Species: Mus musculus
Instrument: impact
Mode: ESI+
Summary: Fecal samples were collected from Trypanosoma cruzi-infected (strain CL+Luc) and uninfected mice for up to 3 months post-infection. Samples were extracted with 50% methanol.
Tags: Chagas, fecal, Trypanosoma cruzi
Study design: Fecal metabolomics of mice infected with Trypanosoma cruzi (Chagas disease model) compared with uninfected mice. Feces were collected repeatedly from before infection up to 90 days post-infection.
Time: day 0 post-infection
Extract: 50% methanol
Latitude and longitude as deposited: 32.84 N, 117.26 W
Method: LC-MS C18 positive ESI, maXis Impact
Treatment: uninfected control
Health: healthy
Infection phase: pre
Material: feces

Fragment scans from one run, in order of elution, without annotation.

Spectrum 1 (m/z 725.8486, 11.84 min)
Vs, over 60% | 380.245	409.268	438.290	467.312	467.813	496.334	525.351	679.460
S, 25 to 60% | 117.095	175.134	389.252	438.790	447.292	496.833	505.337	554.372	563.379	621.419

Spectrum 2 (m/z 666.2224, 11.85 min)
Vs, over 60% | 90.980	158.966	663.438	664.430
S, 25 to 60% | 226.956	409.272	496.332	504.327

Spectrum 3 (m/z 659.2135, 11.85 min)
Vs, over 60% | 656.188	656.440
S, 25 to 60% | 655.938	656.691
M, 5 to 25% | 656.938	657.192
W, up to 5% | 644.930	645.182	645.693	657.445	657.688

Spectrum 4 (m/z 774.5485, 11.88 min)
Vs, over 60% | 725.834
S, 25 to 60% | 725.500	726.162	726.503
M, 5 to 25% | 81.035	226.955	409.265	424.272	453.297	453.786	482.311	505.332	583.386	725.738	726.827	754.857	772.219	772.503	772.776	773.042

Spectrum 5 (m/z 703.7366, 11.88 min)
Vs, over 60% | 158.968	226.956	424.764	642.420	667.454	700.499
S, 25 to 60% | 700.452

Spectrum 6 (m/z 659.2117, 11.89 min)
Vs, over 60% | 656.190	656.439
S, 25 to 60% | 655.938	656.691
M, 5 to 25% | 645.180	656.942	657.191
W, up to 5% | 467.302	644.939	656.093	657.447

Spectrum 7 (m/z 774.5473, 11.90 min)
Vs, over 60% | 725.503	725.831
S, 25 to 60% | 726.171	726.497
M, 5 to 25% | 226.956	371.248	409.276	438.289	453.294	525.343	563.373	726.833	768.524	771.533	772.031	772.540	772.771	773.011

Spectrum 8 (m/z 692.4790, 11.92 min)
Vs, over 60% | 226.958	689.209
S, 25 to 60% | 555.372	570.377	677.212	678.211	678.455	688.958	689.455	689.708	690.461

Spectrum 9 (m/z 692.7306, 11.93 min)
Vs, over 60% | 226.952	678.450	689.203
S, 25 to 60% | 216.925	677.214	690.448

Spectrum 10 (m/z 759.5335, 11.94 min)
Vs, over 60% | 740.179	740.506
S, 25 to 60% | 99.083	117.095	226.954	352.904	380.250	460.292	467.320	489.332	525.351	737.494	756.187	757.188	757.512

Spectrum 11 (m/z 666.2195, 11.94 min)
Vs, over 60% | 226.953	663.429
S, 25 to 60% | 158.966	417.271	438.290	496.835	525.365	645.670	645.933	663.944	664.427

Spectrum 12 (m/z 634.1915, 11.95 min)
Vs, over 60% | 226.955
S, 25 to 60% | 90.980	158.968	176.069	631.438

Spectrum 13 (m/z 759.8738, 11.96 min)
Vs, over 60% | 226.955	489.317	740.176	740.521
S, 25 to 60% | 118.089	216.927	431.283	438.283	518.350	714.732	714.973	740.013	740.843	757.517

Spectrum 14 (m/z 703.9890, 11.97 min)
Vs, over 60% | 702.479
S, 25 to 60% | 226.954	467.313	692.469
M, 5 to 25% | 133.091	158.967	417.257	421.273	671.437

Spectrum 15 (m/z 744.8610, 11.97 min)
Vs, over 60% | 725.499	725.835	726.168
S, 25 to 60% | 726.505
M, 5 to 25% | 725.990	728.743	740.843	741.193	741.510	742.999	743.255
W, up to 5% | 215.146	216.924	226.954	313.201	496.327	583.392	612.411	725.658	725.742	726.082	726.832	728.996	729.244	741.685

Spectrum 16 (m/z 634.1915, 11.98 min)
Vs, over 60% | 158.967	226.953
S, 25 to 60% | 632.434
M, 5 to 25% | 176.066	362.926	380.245	496.328	631.422

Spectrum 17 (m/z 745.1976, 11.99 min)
Vs, over 60% | 725.500	725.830
S, 25 to 60% | 726.167	726.500
M, 5 to 25% | 158.968	409.275	438.293	467.315	496.330	525.350	726.840	743.256	743.500
W, up to 5% | 186.131	351.226	389.252	409.772	438.789	447.284	554.363	621.426	725.658	725.744	727.168	729.250	737.501	741.514	742.996

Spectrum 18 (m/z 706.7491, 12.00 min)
Vs, over 60% | 703.471	703.722	703.974
S, 25 to 60% | 704.223	704.471
M, 5 to 25% | 216.924	692.475	692.718	692.967	693.216	702.735	703.234	704.718	704.978	705.212
W, up to 5% | 99.080	431.287	583.399	702.971	703.865	704.093	704.293

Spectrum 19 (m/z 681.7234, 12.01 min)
Vs, over 60% | 678.206	678.454	679.450
S, 25 to 60% | 158.966	216.922	666.957	667.445	677.962	678.706	679.230

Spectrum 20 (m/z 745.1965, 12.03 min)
Vs, over 60% | 725.495	725.836	726.166
S, 25 to 60% | 409.271	726.503	743.261	743.505
M, 5 to 25% | 117.093	226.951	380.251	389.253	438.287	447.291	467.311	467.812	496.335	496.828	525.352	554.371	583.393	621.421	706.733	726.818	728.484	728.994	729.234	737.506	743.011

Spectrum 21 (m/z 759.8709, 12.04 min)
Vs, over 60% | 117.095	226.951	431.281	438.289	447.291	460.297	467.310	518.341	525.357	740.252	744.858
S, 25 to 60% | 157.126	158.970	216.927	409.265	409.765	438.789	489.331	491.316	563.375	663.443	718.237	728.989	743.242	743.492	745.184	757.770

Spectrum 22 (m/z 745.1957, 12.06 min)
Vs, over 60% | 725.495	725.836
S, 25 to 60% | 380.248	409.271	447.291	525.353	726.165	726.508	743.250	743.496
M, 5 to 25% | 117.093	175.135	186.128	244.168	371.238	389.248	390.258	409.768	438.283	467.306	467.809	496.330	496.832	554.368	621.422	679.458	729.485	737.504

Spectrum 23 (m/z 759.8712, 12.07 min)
Vs, over 60% | 226.955	402.254	518.340	737.509	740.498	745.183
S, 25 to 60% | 99.085	117.094	186.129	216.925	233.179	380.242	409.266	409.765	431.280	438.291	447.294	448.297	460.304	460.801	491.322	496.337	554.370	679.464	740.247	744.846	757.520

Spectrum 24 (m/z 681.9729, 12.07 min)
Vs, over 60% | 679.462	680.466
S, 25 to 60% | 158.968	218.924	226.955	468.306	519.325	666.466	678.450

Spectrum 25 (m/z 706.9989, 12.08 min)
Vs, over 60% | 703.721	703.971
S, 25 to 60% | 692.466	692.716	703.467	704.220	704.475
M, 5 to 25% | 157.128	216.924	226.957	496.330	670.438	670.689	670.951	671.205	692.963	693.218	703.183	704.717	704.980	705.165	705.484

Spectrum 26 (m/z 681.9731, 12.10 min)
Vs, over 60% | 216.928	679.460	680.472
S, 25 to 60% | 206.899	226.953	373.244	665.962	666.205	678.232	678.453
M, 5 to 25% | 158.966

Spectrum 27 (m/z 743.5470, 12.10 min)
Vs, over 60% | 740.246	740.502
S, 25 to 60% | 725.498	739.997	740.750
M, 5 to 25% | 175.139	351.225	371.243	380.248	389.261	409.265	438.289	438.787	447.294	467.306	467.808	496.326	496.832	497.333	525.353	554.370	621.417	706.725	725.833	726.167	737.493	740.848	740.997

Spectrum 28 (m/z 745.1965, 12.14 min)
Vs, over 60% | 409.269	438.290	467.309	496.331	679.462	743.255	743.502
S, 25 to 60% | 186.126	313.200	380.245	389.253	447.293	467.809	496.832	505.337	525.354	554.372	612.424	621.420	706.727	725.502	725.832	729.228	729.490	737.504	743.001

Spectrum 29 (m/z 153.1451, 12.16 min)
Vs, over 60% | 153.142
M, 5 to 25% | 96.084	109.080	111.096	124.090
W, up to 5% | 69.075	83.065	98.087	107.067	108.085	110.086	123.088	125.108	135.098	136.105	137.103	151.129

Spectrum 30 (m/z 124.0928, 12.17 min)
Vs, over 60% | 124.091
S, 25 to 60% | 83.065	121.092	122.099
M, 5 to 25% | 79.059	106.069	107.073
W, up to 5% | 80.056	81.075	95.064	105.047	108.077	109.081	110.089	120.083

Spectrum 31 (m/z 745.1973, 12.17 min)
Vs, over 60% | 380.251	409.269	438.292	467.315	496.334	729.240	737.508	743.006	743.252	743.504
S, 25 to 60% | 389.251	409.769	447.287	467.815	554.380	583.893	725.505	725.830

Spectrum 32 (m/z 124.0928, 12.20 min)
Vs, over 60% | 124.091
S, 25 to 60% | 83.065	122.099
M, 5 to 25% | 79.058	106.069	107.075	120.084	121.092
W, up to 5% | 80.055	84.085	94.068	105.047	108.071
